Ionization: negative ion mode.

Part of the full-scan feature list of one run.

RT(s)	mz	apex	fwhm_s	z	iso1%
761	311.162	2.2e1	7	-	-
761	240.856	1.9e1	15	-	-
761	166.876	9.0e0	10	-	-
762	246.817	1.2e1	4	-	-
762	127.923	1.0e1	10	-	-
762	129.927	8.5e0	6	-	-
763	303.770	5.1e0	9	-	-
764	143.895	1.9e1	34	-	-
764	492.759	1.3e1	11	-	-
765	320.745	1.8e1	7	-	-
765	490.769	1.6e1	10	-	-
765	444.694	1.1e1	5	-	-
766	102.931	3.1e1	28	-	-
766	101.963	2.1e1	10	-	-
766	158.934	9.6e0	7	-	-
766	222.825	9.1e0	8	-	-
766	333.770	8.5e0	9	-	-
767	126.902	1.1e1	7	-	-
767	314.847	1.0e1	13	-	-
767	542.719	6.1e0	10	-	-
768	318.741	1.3e1	9	-	-
768	214.832	1.0e1	7	-	-
769	176.853	2.4e1	47	-	-
769	142.889	2.0e1	10	-	-
769	246.853	1.5e1	10	-	-
769	402.793	1.0e1	13	-	-
770	316.856	1.3e1	11	-	-
770	401.798	1.2e1	6	-	-
770	319.741	1.1e1	12	-	-
770	112.979	1.0e1	4	-	-
770	254.840	9.1e0	12	-	-
770	324.744	6.1e0	12	-	-
770	167.968	6.1e0	9	-	-
770	1102.300	4.1e0	9	-	-
771	270.857	2.0e1	30	-	-
771	127.926	1.2e1	7	-	-
771	644.653	1.0e1	9	-	-
771	113.921	9.1e0	9	-	-
772	192.923	1.2e1	8	-	-
772	102.960	9.8e0	10	-	-
773	322.739	1.4e1	5	-	-
773	457.786	1.2e1	10	-	-
774	312.171	9.1e0	8	-	-
775	137.006	2.0e1	15	-	-
775	240.863	1.9e1	11	-	-
775	104.927	1.2e1	31	-	-
775	199.846	1.1e1	7	-	-
775	187.882	1.0e1	14	-	-
776	429.785	2.2e1	6	-	-
776	476.723	1.2e1	9	-	-
776	188.878	9.6e0	10	-	-
777	325.178	8.1e0	8	-	-
777	158.929	8.1e0	7	-	-
779	490.776	1.8e1	13	-	-
779	192.920	1.0e1	6	-	-
780	344.842	3.2e1	15	-	-
780	198.887	1.5e1	21	-	-
782	112.983	1.4e1	15	-	-
782	300.868	9.4e0	9	-	-
783	199.844	1.3e1	9	-	-
783	418.780	1.1e1	22	-	-
783	118.890	1.0e1	9	-	-
783	158.935	7.1e0	6	-	-
784	140.895	1.6e1	49	-	-
784	636.588	7.1e0	6	-	-
785	490.766	1.6e1	10	-	-
785	146.922	1.6e1	6	-	-
785	220.815	1.0e1	6	-	-
785	713.168	1.0e1	7	-	-
785	142.936	7.1e0	13	-	-
786	486.271	2.6e1	11	-	-
786	101.966	1.8e1	23	-	-
786	148.897	1.3e1	11	-	-
786	189.840	8.1e0	14	-	-
787	198.891	2.0e1	33	-	-
787	101.962	1.5e1	14	-	-
787	189.874	1.1e1	8	-	-
788	201.883	2.4e1	12	-	-
788	246.857	8.3e0	8	-	-
788	180.934	8.1e0	12	-	-
789	101.933	1.0e1	12	-	-
789	190.849	9.1e0	9	-	-
790	220.821	1.0e1	12	-	-
791	518.948	1.8e1	8	-	-
791	113.923	8.6e0	13	-	-
792	146.895	2.7e1	14	-	-
792	174.891	1.7e1	6	-	-
792	304.782	1.2e1	10	-	-
792	127.924	1.1e1	10	-	-
792	316.743	8.1e0	9	-	-
792	123.965	7.1e0	14	-	-
793	134.889	1.6e1	11	-	-
793	244.861	9.8e0	7	-	-
793	204.880	8.1e0	12	-	-
794	256.830	1.8e1	7	-	-
794	199.849	1.0e1	12	-	-
795	145.892	1.3e1	9	-	-
795	126.903	1.0e1	7	-	-
796	429.794	2.4e1	8	-	-
797	201.889	2.3e1	29	-	-
